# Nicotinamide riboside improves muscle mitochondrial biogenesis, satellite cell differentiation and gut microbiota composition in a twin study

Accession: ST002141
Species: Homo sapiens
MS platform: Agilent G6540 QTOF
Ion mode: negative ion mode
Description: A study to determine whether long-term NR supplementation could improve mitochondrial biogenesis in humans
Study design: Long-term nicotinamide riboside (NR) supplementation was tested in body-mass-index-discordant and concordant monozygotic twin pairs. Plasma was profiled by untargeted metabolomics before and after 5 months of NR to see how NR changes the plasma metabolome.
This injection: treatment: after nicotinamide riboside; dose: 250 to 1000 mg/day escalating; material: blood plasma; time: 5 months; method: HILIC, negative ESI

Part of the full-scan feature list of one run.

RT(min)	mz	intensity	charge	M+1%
0.66	852.573	9.0e3	1	44
0.66	854.589	6.3e3	1	57
0.66	391.000	2.6e3	-	-
0.66	506.995	1.7e3	-	-
0.66	426.988	1.6e3	-	-
0.66	500.995	1.5e3	-	-
0.66	286.987	1.3e3	-	-
0.66	584.998	1.3e3	-	-
0.66	481.000	1.3e3	-	-
0.67	826.560	1.9e4	1	50
0.67	828.573	1.6e4	1	40
0.67	830.589	1.3e4	1	38
0.67	824.545	3.3e3	-	-
0.67	276.993	3.0e3	-	-
0.67	318.989	2.0e3	-	-
0.67	322.992	1.7e3	-	-
0.67	383.001	1.6e3	-	-
0.67	418.995	1.6e3	-	-
0.67	373.003	1.5e3	-	-
0.67	548.997	1.5e3	-	-
0.67	394.989	1.4e3	-	-
0.68	294.987	2.3e3	-	-
0.68	306.999	2.0e3	-	-
0.68	505.003	1.7e3	-	-
0.68	452.996	1.6e3	-	-
0.68	458.994	1.6e3	-	-
0.68	532.997	1.5e3	-	-
0.68	435.000	1.5e3	-	-
0.68	402.999	1.5e3	-	-
0.68	292.987	1.4e3	-	-
0.68	380.996	1.4e3	-	-
0.68	433.004	1.3e3	-	-
0.69	802.560	5.3e4	1	46
0.69	800.544	3.4e3	-	-
0.69	244.991	2.2e3	-	-
0.69	356.994	1.7e3	-	-
0.69	468.994	1.7e3	-	-
0.69	456.995	1.5e3	-	-
0.69	404.996	1.5e3	-	-
0.69	346.995	1.4e3	-	-
0.69	436.993	1.4e3	-	-
0.69	401.000	1.3e3	-	-
0.69	426.993	1.3e3	-	-
0.70	268.986	2.1e3	-	-
0.70	776.544	2.0e3	-	-
0.70	438.998	1.4e3	-	-
0.70	499.001	1.3e3	-	-
0.72	274.994	1.3e3	-	-
0.73	562.997	1.6e3	-	-
0.73	456.998	1.6e3	-	-
0.73	870.547	1.5e3	1	54
0.75	615.000	1.5e3	-	-
0.77	103.040	2.0e3	-	-
0.79	117.056	2.8e3	-	-
0.81	450.998	1.3e3	-	-
0.81	715.001	1.3e3	-	-
0.84	225.063	4.3e3	-	-
0.84	418.989	1.3e3	-	-
0.88	318.989	1.4e3	-	-
0.92	129.056	1.6e4	1	8
0.93	671.001	1.3e3	-	-
0.96	747.564	3.3e3	-	-
0.97	61.989	2.4e3	-	-
0.98	764.555	5.4e3	1	37
0.98	762.541	3.6e3	1	55
0.99	736.526	1.9e3	1	53
1.00	748.567	1.3e3	-	-
1.02	719.533	2.5e3	1	40
1.02	745.550	2.3e3	1	42
1.02	374.992	2.0e3	-	-
1.02	400.997	1.6e3	-	-
1.02	420.995	1.6e3	-	-
1.02	476.996	1.5e3	-	-
1.02	209.003	1.5e3	-	-
1.02	338.992	1.4e3	-	-
1.02	352.991	1.4e3	-	-
1.02	600.999	1.3e3	-	-
1.02	502.997	1.3e3	-	-
1.02	402.997	1.3e3	-	-
1.03	238.078	1.7e4	-	-
1.03	103.040	1.1e4	-	-
1.03	162.983	4.2e3	-	-
1.03	144.992	3.7e3	-	-
1.03	129.055	3.5e3	-	-
1.03	308.998	3.3e3	-	-
1.03	334.995	2.1e3	-	-
1.03	463.000	2.1e3	-	-
1.03	376.990	1.8e3	-	-
1.03	374.990	1.8e3	-	-
1.03	118.993	1.8e3	-	-
1.03	344.987	1.8e3	-	-
1.03	291.001	1.7e3	-	-
1.03	547.001	1.7e3	-	-
1.03	356.997	1.7e3	-	-
1.03	370.996	1.7e3	-	-
1.03	384.996	1.6e3	-	-
1.03	450.999	1.6e3	-	-
1.03	444.992	1.6e3	-	-
1.03	505.002	1.6e3	-	-
1.03	394.993	1.6e3	-	-
1.03	380.992	1.5e3	-	-
1.03	362.994	1.5e3	-	-
1.03	94.995	1.5e3	-	-
1.03	508.997	1.5e3	-	-
1.03	538.999	1.5e3	-	-
1.03	250.995	1.5e3	-	-
1.03	228.992	1.5e3	-	-
1.03	342.990	1.5e3	-	-
1.03	242.988	1.5e3	-	-
1.03	565.000	1.5e3	-	-
1.03	572.998	1.5e3	-	-
1.03	492.998	1.5e3	-	-
1.03	224.997	1.5e3	-	-
1.03	496.993	1.5e3	-	-
1.03	655.000	1.5e3	-	-
1.03	286.992	1.5e3	-	-
1.03	588.996	1.4e3	-	-
1.03	436.996	1.4e3	-	-
1.03	518.999	1.4e3	-	-
1.03	665.003	1.4e3	-	-
1.03	454.999	1.4e3	-	-
1.03	510.999	1.4e3	-	-
1.03	474.997	1.4e3	-	-
1.03	388.996	1.4e3	-	-
1.03	192.990	1.4e3	-	-
1.03	382.998	1.4e3	-	-
1.03	529.002	1.3e3	-	-
1.03	639.002	1.3e3	-	-
1.03	278.991	1.3e3	-	-
1.03	507.000	1.3e3	-	-
1.03	653.002	1.3e3	-	-
1.04	178.051	1.7e5	1	10
1.04	112.986	6.1e4	1	3
1.04	68.996	1.2e4	-	-
1.04	276.993	3.3e3	-	-
1.04	408.993	2.8e3	-	-
1.04	259.001	2.5e3	-	-
1.04	226.994	2.4e3	-	-
1.04	302.992	2.4e3	-	-
1.04	194.989	2.4e3	-	-
1.04	130.993	2.1e3	-	-
1.04	583.001	2.0e3	-	-
1.04	422.999	1.9e3	-	-
1.04	338.997	1.9e3	-	-
1.04	294.987	1.9e3	-	-
1.04	386.992	1.8e3	-	-
1.04	472.998	1.8e3	-	-
1.04	300.994	1.8e3	-	-
1.04	499.000	1.8e3	-	-
1.04	416.999	1.8e3	-	-
1.04	418.994	1.8e3	-	-
1.04	434.995	1.8e3	-	-
1.04	368.992	1.8e3	-	-
1.04	490.993	1.7e3	-	-
1.04	398.999	1.7e3	-	-
1.04	284.997	1.7e3	-	-
1.04	478.997	1.6e3	-	-
1.04	396.995	1.6e3	-	-
1.04	348.994	1.6e3	-	-
1.04	482.997	1.6e3	-	-
1.04	448.998	1.6e3	-	-
1.04	619.004	1.6e3	-	-
1.04	307.000	1.6e3	-	-
1.04	350.996	1.6e3	-	-
1.04	568.999	1.6e3	-	-
1.04	316.995	1.5e3	-	-
1.04	530.999	1.5e3	-	-
1.04	527.000	1.5e3	-	-
1.04	438.998	1.5e3	-	-
1.04	480.999	1.5e3	-	-
1.04	702.996	1.5e3	-	-
1.04	230.989	1.4e3	-	-
1.04	262.994	1.4e3	-	-
1.04	320.997	1.4e3	-	-
1.04	378.993	1.4e3	-	-
1.04	555.002	1.4e3	-	-
1.04	534.998	1.4e3	-	-
1.04	180.990	1.4e3	-	-
1.04	775.012	1.4e3	-	-
1.04	550.996	1.4e3	-	-
1.04	590.998	1.4e3	-	-
1.04	763.007	1.4e3	-	-
1.04	296.998	1.3e3	-	-
1.04	537.001	1.3e3	-	-
1.04	715.000	1.3e3	-	-
1.04	406.998	1.3e3	-	-
1.04	515.000	1.3e3	-	-
1.04	412.997	1.3e3	-	-
1.05	448.306	7.6e3	1	29
1.05	244.988	2.7e3	-	-
1.05	341.001	2.3e3	-	-
1.05	304.991	1.8e3	-	-
1.05	324.993	1.7e3	-	-
1.05	500.997	1.7e3	-	-
1.05	318.987	1.7e3	-	-
1.05	373.001	1.7e3	-	-
1.05	552.999	1.7e3	-	-
1.05	540.997	1.6e3	-	-
1.05	486.998	1.4e3	-	-
1.05	366.998	1.4e3	-	-
1.06	195.052	2.3e3	-	-
1.06	346.995	1.3e3	-	-
1.06	442.995	1.3e3	-	-
1.07	627.002	1.5e3	-	-
1.08	696.999	1.4e3	-	-
1.09	498.996	1.3e3	-	-
1.10	115.040	5.3e3	-	-
1.15	568.362	4.5e3	1	26
1.16	566.346	5.2e3	1	35
1.17	400.994	1.3e3	-	-
1.18	340.999	1.5e3	-	-
1.19	632.319	1.4e3	-	-
1.20	564.331	8.4e3	1	34
1.20	318.989	1.5e3	-	-
1.22	540.330	1.5e4	1	27
1.22	608.318	2.8e3	1	32
1.22	530.302	1.6e3	-	-
1.25	588.330	5.0e3	1	24
1.26	568.361	1.9e4	1	29
1.26	636.348	2.6e3	1	29
1.26	590.345	1.9e3	-	-
1.26	558.330	1.5e3	-	-
1.28	1089.707	2.4e3	1	52
1.28	634.333	2.1e3	-	-
1.29	566.346	2.2e4	1	33
1.29	1087.691	2.3e3	1	77
1.31	1085.675	2.4e3	1	58
1.31	632.318	2.0e3	-	-
1.32	564.331	2.9e4	1	29
1.32	1083.660	2.4e3	1	77
1.34	1059.662	4.6e3	1	66
1.34	350.994	1.4e3	-	-
1.35	540.331	5.2e4	1	29
1.35	1035.663	6.5e3	1	63
1.35	480.310	2.0e3	1	31
1.35	1530.997	1.8e3	1	79
1.35	1554.996	1.7e3	1	68
1.35	394.992	1.4e3	-	-
1.37	608.318	2.6e3	1	38
1.38	522.998	1.3e3	-	-
1.39	538.315	2.7e3	1	39
1.39	530.302	1.8e3	1	34
1.40	526.315	1.4e3	-	-
1.41	584.356	3.1e3	1	43
1.41	445.169	1.4e3	-	-
1.42	331.176	3.5e3	-	-
1.45	384.994	1.4e3	-	-
1.46	512.300	2.0e3	-	-
1.46	499.002	1.4e3	-	-
1.46	465.000	1.3e3	-	-
1.46	472.999	1.3e3	-	-
1.47	89.024	1.7e3	-	-
1.50	574.251	2.1e3	-	-
1.50	576.249	1.9e3	-	-
1.52	356.995	1.4e3	-	-
1.52	449.003	1.3e3	-	-
1.57	322.991	1.9e3	-	-
1.57	244.986	1.5e3	-	-
1.58	357.055	7.7e3	1	13
1.58	243.063	4.1e3	-	-
1.58	333.094	4.1e3	-	-
1.58	289.068	3.4e3	-	-
1.58	279.040	1.8e3	-	-
1.60	340.998	1.4e3	-	-
1.66	356.997	1.3e3	-	-
1.69	244.989	1.3e3	-	-
1.71	318.990	1.5e3	-	-
1.82	524.279	2.6e3	1	43
1.84	500.278	4.1e3	1	34
1.84	185.032	1.6e3	-	-
1.85	197.068	1.7e3	-	-
1.86	228.038	1.9e3	-	-
1.87	480.309	1.8e3	-	-
1.88	244.987	1.6e3	-	-
1.91	478.293	2.4e3	1	30
1.97	476.278	7.5e3	1	27
1.97	263.104	3.5e3	-	-
1.97	376.991	1.5e3	-	-
2.02	452.279	2.7e3	1	24
2.03	181.037	1.3e3	-	-
2.08	318.986	1.4e3	-	-
2.10	458.992	1.3e3	-	-
2.12	182.032	2.6e3	-	-
2.25	500.992	1.4e3	-	-
2.26	358.996	1.5e3	-	-
2.26	300.993	1.4e3	-	-
2.33	490.996	1.4e3	-	-
2.45	440.998	1.4e3	-	-
2.49	268.987	1.3e3	-	-
2.49	358.998	1.3e3	-	-
2.50	209.067	3.6e3	-	-
2.50	199.037	1.7e3	-	-
2.51	276.993	1.5e3	-	-
2.51	350.992	1.3e3	-	-
2.55	374.991	1.5e3	-	-
2.62	228.038	2.1e3	-	-
2.63	324.993	1.3e3	-	-
2.64	342.029	1.3e3	-	-
2.66	358.996	1.6e3	-	-
2.75	458.992	1.3e3	-	-
2.75	358.991	1.3e3	-	-
2.81	318.987	1.4e3	-	-
2.82	308.998	1.4e3	-	-
2.82	268.986	1.3e3	-	-
2.85	450.991	1.3e3	-	-
3.01	358.996	1.4e3	-	-
3.02	396.993	1.3e3	-	-
3.02	408.994	1.3e3	-	-
3.05	326.992	1.5e3	-	-
3.06	356.998	1.5e3	-	-
3.10	244.988	1.3e3	-	-
3.12	318.987	1.4e3	-	-
3.17	716.690	2.6e3	-	-
3.17	884.613	2.3e3	1	41
3.17	800.652	2.2e3	1	30
3.17	634.726	1.6e3	-	-
3.18	548.768	2.5e3	-	-
3.18	970.573	1.9e3	-	-
3.18	968.573	1.7e3	1	54
3.18	718.688	1.6e3	-	-
3.19	632.729	2.0e3	-	-
3.21	296.883	5.6e3	-	-
3.21	380.844	3.4e3	-	-
3.21	212.921	2.3e3	-	-
3.21	464.806	2.1e3	-	-
3.21	550.764	1.8e3	-	-
3.22	128.960	3.0e4	1	3
3.22	298.881	1.4e3	-	-
3.25	118.931	2.3e3	-	-
3.27	1004.082	1.5e3	-	-
3.27	1002.083	1.4e3	-	-
3.28	1006.078	1.3e3	-	-
3.36	955.974	1.9e3	-	-
3.37	110.899	5.4e3	-	-
3.39	108.902	6.2e3	-	-
3.39	134.865	1.7e3	-	-
3.40	92.928	2.7e3	-	-
3.40	94.925	2.6e3	-	-
3.40	384.994	1.5e3	-	-
3.40	1004.079	1.5e3	-	-
3.41	350.992	1.5e3	-	-
3.41	1006.074	1.3e3	-	-
3.42	440.996	1.6e3	-	-
3.43	132.868	1.5e3	-	-
3.43	332.698	1.5e3	-	-
3.43	476.995	1.4e3	-	-
3.43	482.999	1.4e3	-	-
3.43	432.996	1.3e3	-	-
3.43	368.989	1.3e3	-	-
3.44	376.987	1.5e3	-	-
3.48	396.994	1.3e3	-	-
3.49	218.989	1.4e3	-	-
3.50	374.992	1.4e3	-	-
3.51	464.999	1.4e3	-	-
3.53	326.990	1.7e3	-	-
3.55	314.990	1.3e3	-	-
3.57	334.994	1.8e3	-	-
3.58	376.988	1.4e3	-	-
3.60	244.987	1.4e3	-	-
3.60	374.992	1.4e3	-	-
3.60	423.002	1.3e3	-	-
3.61	382.996	1.3e3	-	-
3.64	294.989	1.4e3	-	-
3.69	264.993	1.7e3	-	-
3.71	400.993	1.4e3	-	-
3.72	243.063	5.9e3	1	16
3.73	504.998	1.4e3	-	-
3.74	276.992	1.5e3	-	-
3.76	522.999	1.3e3	-	-
3.80	91.004	8.1e3	-	-
3.80	544.999	1.4e3	-	-
3.82	418.992	1.3e3	-	-
3.83	244.987	1.5e3	-	-
3.85	308.998	1.4e3	-	-
3.85	300.993	1.3e3	-	-
3.86	376.990	1.5e3	-	-
3.87	350.994	1.4e3	-	-
3.89	390.998	1.3e3	-	-
3.92	326.991	1.7e3	-	-
3.92	356.995	1.6e3	-	-
3.94	408.994	1.5e3	-	-
3.95	374.990	1.6e3	-	-
3.96	967.004	1.7e3	-	-
3.98	314.992	1.7e3	-	-
3.99	68.996	4.1e3	-	-
4.04	374.993	1.3e3	-	-
4.07	144.992	1.4e3	-	-
4.10	466.995	1.3e3	-	-
4.14	356.996	1.4e3	-	-
4.15	326.989	1.6e3	-	-
4.15	268.988	1.5e3	-	-
4.20	326.991	1.5e3	-	-
4.20	230.987	1.3e3	-	-
4.21	203.083	2.1e3	-	-
4.22	358.996	1.8e3	-	-
4.22	324.993	1.3e3	-	-
4.24	244.987	1.9e3	-	-
4.32	294.985	1.6e3	-	-
4.39	540.998	1.3e3	-	-
4.42	966.001	4.4e3	-	-
